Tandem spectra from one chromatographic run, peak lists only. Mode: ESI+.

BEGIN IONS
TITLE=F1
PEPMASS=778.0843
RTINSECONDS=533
117.092 10
133.038 10
184.075 23
211.151 13
247.167 14
265.146 11
275.275 11
281.232 14
293.134 12
319.232 11
351.253 11
419.249 11
492.313 11
505.391 12
579.974 14
693.986 100
694.995 45
736.045 41
775.548 31
776.535 17
776.565 24
778.083 67
END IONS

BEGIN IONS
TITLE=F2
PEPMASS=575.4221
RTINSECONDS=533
95.083 14
129.088 12
135.115 18
149.097 13
151.117 24
159.084 16
183.101 21
185.132 14
225.164 12
277.213 18
279.227 17
291.121 13
293.176 17
319.186 38
320.194 18
320.234 18
323.301 16
362.277 11
413.379 11
559.451 19
573.429 33
575.430 100
END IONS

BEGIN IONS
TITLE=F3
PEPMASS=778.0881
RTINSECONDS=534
87.044 20
117.091 17
123.079 16
137.096 11
145.090 14
165.124 11
175.135 27
189.171 12
203.128 24
208.108 11
277.194 14
283.273 15
285.021 11
469.242 11
693.988 100
694.994 28
736.034 55
759.580 12
774.557 19
775.523 18
776.545 28
778.083 37
END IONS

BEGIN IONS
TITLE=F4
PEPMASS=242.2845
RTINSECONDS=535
113.060 31
133.100 15
193.096 12
207.100 20
240.224 18
242.281 100
END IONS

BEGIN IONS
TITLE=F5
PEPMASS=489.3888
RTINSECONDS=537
133.096 10
137.090 20
143.111 15
173.096 18
205.122 68
223.136 17
239.124 11
283.255 5
455.228 9
472.419 12
475.384 7
487.309 9
487.367 49
489.390 100
END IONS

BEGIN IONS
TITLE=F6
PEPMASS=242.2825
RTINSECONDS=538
200.199 71
213.114 100
223.162 63
END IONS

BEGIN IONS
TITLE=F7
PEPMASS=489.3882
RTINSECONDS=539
143.111 78
165.085 70
165.124 16
175.108 53
178.119 58
183.124 77
184.074 63
187.152 70
191.102 49
210.235 52
475.369 46
487.359 100
END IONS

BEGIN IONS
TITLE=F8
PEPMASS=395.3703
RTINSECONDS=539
93.074 20
97.100 36
105.067 19
111.114 18
117.091 17
123.116 24
124.120 22
133.092 19
137.129 20
163.144 17
207.137 27
209.133 17
214.185 17
216.182 34
227.126 16
229.194 17
244.214 23
253.159 25
275.269 30
298.268 31
393.348 29
395.365 100
END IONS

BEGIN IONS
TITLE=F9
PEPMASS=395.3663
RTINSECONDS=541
97.065 93
110.057 41
133.103 100
135.119 78
149.118 47
159.082 64
159.115 71
173.126 48
208.209 62
213.173 82
215.171 89
217.119 49
234.217 55
290.295 51
295.217 50
317.105 50
322.258 57
359.236 64
367.194 57
375.250 55
393.303 78
393.352 38
END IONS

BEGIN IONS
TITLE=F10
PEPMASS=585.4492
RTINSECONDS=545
93.070 16
105.069 34
165.087 28
167.139 16
173.087 20
185.135 23
199.150 18
225.180 19
239.159 17
260.239 22
277.250 22
285.180 19
308.203 22
393.341 21
397.381 17
398.364 22
411.366 100
412.368 59
496.507 18
538.542 20
583.468 28
585.447 34
END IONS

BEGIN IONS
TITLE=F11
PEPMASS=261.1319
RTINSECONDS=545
135.119 18
159.117 16
165.100 12
219.094 14
261.135 100
END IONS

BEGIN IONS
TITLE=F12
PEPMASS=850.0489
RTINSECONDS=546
143.102 2
175.132 7
203.129 3
228.912 3
233.174 3
299.929 5
359.947 5
439.317 3
451.942 3
505.397 2
561.355 3
563.958 4
592.024 3
655.973 3
675.989 11
676.972 3
696.008 5
808.004 100
809.001 12
810.020 6
847.598 3
850.049 48
END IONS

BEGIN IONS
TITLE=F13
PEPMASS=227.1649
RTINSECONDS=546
127.076 94
149.123 100
END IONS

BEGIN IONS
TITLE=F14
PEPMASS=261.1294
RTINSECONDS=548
159.883 5
214.105 17
261.130 100
END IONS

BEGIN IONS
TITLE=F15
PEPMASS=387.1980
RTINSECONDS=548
191.102 8
215.142 15
219.168 10
273.214 14
309.198 13
311.199 15
327.177 11
371.256 17
385.208 23
385.295 14
387.197 100
END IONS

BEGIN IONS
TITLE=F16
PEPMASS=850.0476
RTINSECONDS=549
87.041 5
117.093 10
124.086 5
173.150 4
175.126 3
184.080 4
195.172 4
203.128 4
227.923 5
245.938 5
248.919 6
299.930 4
309.270 4
317.945 4
359.950 3
431.944 5
543.950 8
675.967 12
807.999 100
809.005 28
810.009 5
850.044 48
END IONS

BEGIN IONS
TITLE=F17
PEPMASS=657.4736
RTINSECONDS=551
87.043 12
125.095 12
173.158 11
199.117 10
219.134 9
233.129 10
233.184 11
267.235 12
355.281 10
399.232 16
401.228 100
404.232 8
404.265 9
411.354 22
412.358 13
413.389 9
419.361 8
585.455 9
654.454 9
655.457 14
655.540 11
657.465 51
END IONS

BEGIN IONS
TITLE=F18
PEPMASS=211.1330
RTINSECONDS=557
99.046 35
102.064 36
113.059 55
128.147 20
149.059 24
175.116 36
193.120 31
211.135 100
END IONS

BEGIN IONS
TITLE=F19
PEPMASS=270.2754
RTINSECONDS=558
251.193 8
270.279 100
END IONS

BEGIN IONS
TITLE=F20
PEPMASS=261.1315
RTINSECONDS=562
95.083 19
107.081 20
163.112 22
175.143 18
187.117 16
201.155 22
203.113 20
205.118 15
220.103 10
261.131 100
END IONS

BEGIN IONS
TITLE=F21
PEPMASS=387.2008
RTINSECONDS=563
95.080 12
124.090 16
177.130 4
298.083 13
327.178 11
331.162 12
385.255 17
385.345 20
387.196 100
END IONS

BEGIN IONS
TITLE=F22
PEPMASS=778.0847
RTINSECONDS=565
175.982 8
177.126 7
216.970 7
227.205 7
228.202 8
259.171 7
265.017 9
297.935 8
299.938 7
337.942 11
351.219 10
429.950 12
449.969 13
463.301 9
561.977 13
693.991 100
694.996 12
696.000 8
736.062 25
761.609 8
775.574 17
778.082 38
END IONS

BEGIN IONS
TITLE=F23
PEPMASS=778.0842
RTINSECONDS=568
87.046 4
95.077 4
167.074 4
205.168 4
219.953 4
243.938 4
248.919 6
257.250 4
297.935 8
299.931 4
309.283 5
366.241 4
429.299 4
449.954 5
463.297 5
541.958 7
561.969 12
693.995 100
694.990 14
736.038 23
737.046 6
778.087 23
END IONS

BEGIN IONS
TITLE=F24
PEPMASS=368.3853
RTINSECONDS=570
127.079 13
135.117 6
155.106 8
175.137 9
185.131 3
195.099 9
227.171 11
295.142 6
308.207 8
366.180 6
368.388 100
END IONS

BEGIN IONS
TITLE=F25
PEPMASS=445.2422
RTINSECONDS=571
152.112 67
163.113 68
165.089 58
223.135 63
251.161 43
261.183 27
290.184 34
341.375 10
342.350 28
343.187 69
359.029 22
366.118 53
378.054 37
399.233 20
406.273 36
412.336 14
429.086 47
431.098 32
442.849 16
443.327 100
443.712 25
END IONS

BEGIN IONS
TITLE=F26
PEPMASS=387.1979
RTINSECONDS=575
99.046 21
105.036 16
113.132 13
327.008 15
339.340 10
341.205 15
345.174 14
367.219 15
369.261 11
371.159 17
385.232 31
385.264 27
387.198 100
END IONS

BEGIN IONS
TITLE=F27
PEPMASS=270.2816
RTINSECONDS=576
252.164 100
265.441 32
END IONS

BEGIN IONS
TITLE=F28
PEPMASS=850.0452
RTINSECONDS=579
117.094 4
175.137 4
175.985 3
189.132 3
227.929 4
233.175 5
236.954 3
245.932 3
290.204 3
299.927 6
319.929 8
320.913 4
339.936 4
451.941 3
543.961 10
563.994 3
655.976 4
675.977 19
676.980 4
807.997 100
808.997 16
850.043 32
END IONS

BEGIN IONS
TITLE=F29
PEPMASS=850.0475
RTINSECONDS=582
160.110 3
236.981 4
245.941 4
248.919 4
255.231 4
269.247 5
283.266 4
299.933 3
320.919 6
338.928 4
389.004 3
411.938 4
431.939 5
543.963 8
563.964 6
635.974 7
655.971 5
675.980 20
676.971 4
808.001 100
809.012 21
850.043 36
END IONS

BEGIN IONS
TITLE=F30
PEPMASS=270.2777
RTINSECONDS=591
109.099 9
155.105 12
172.167 12
191.172 10
195.136 8
213.110 9
270.275 100
END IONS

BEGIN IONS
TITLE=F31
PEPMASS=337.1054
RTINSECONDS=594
140.143 13
147.088 8
193.157 13
252.076 10
272.891 3
277.105 9
308.895 4
321.249 8
335.170 7
337.106 100
END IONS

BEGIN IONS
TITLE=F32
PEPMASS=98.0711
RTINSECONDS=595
97.076 23
98.070 100
98.519 1
END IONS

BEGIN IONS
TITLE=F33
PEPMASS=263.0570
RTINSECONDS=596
121.967 4
135.080 11
144.983 19
147.075 3
149.970 7
162.987 4
181.005 73
183.006 17
190.996 26
192.994 13
204.018 100
204.126 12
205.022 16
206.015 23
206.030 20
218.022 7
245.139 7
246.132 8
261.052 8
261.078 10
261.131 8
263.055 13
END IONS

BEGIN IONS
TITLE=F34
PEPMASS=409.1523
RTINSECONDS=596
206.018 9
227.025 6
228.036 16
229.018 12
230.012 9
245.079 12
248.057 16
268.065 68
269.052 9
270.052 13
284.965 9
309.090 100
310.093 6
310.145 3
311.093 20
312.022 4
312.076 4
353.003 8
390.410 7
END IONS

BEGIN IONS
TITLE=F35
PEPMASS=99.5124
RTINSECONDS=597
92.952 59
94.940 52
97.009 100
END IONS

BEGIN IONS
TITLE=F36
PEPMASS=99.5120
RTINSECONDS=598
76.933 32
87.005 69
88.000 11
90.948 38
97.009 100
98.011 70
END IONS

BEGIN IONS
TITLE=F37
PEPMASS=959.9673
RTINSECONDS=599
109.062 2
216.958 3
221.898 3
237.077 1
244.888 2
284.893 2
288.928 1
302.066 2
343.188 1
377.910 2
396.739 1
401.805 1
455.274 1
517.691 1
602.966 2
701.543 1
751.474 1
813.532 2
823.472 1
922.050 3
957.984 2
959.966 100
END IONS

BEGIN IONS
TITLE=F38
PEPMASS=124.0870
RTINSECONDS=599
84.060 6
90.946 5
113.961 8
114.966 9
115.965 60
116.972 20
124.085 100
END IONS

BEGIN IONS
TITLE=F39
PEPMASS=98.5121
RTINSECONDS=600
77.999 8
82.994 13
86.052 3
86.943 12
87.004 100
90.948 22
96.014 29
96.853 6
97.008 8
END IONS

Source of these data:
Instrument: maXis
Sample: run type: blank
Title: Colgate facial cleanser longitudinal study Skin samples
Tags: Facial cleanser, skin, temporal
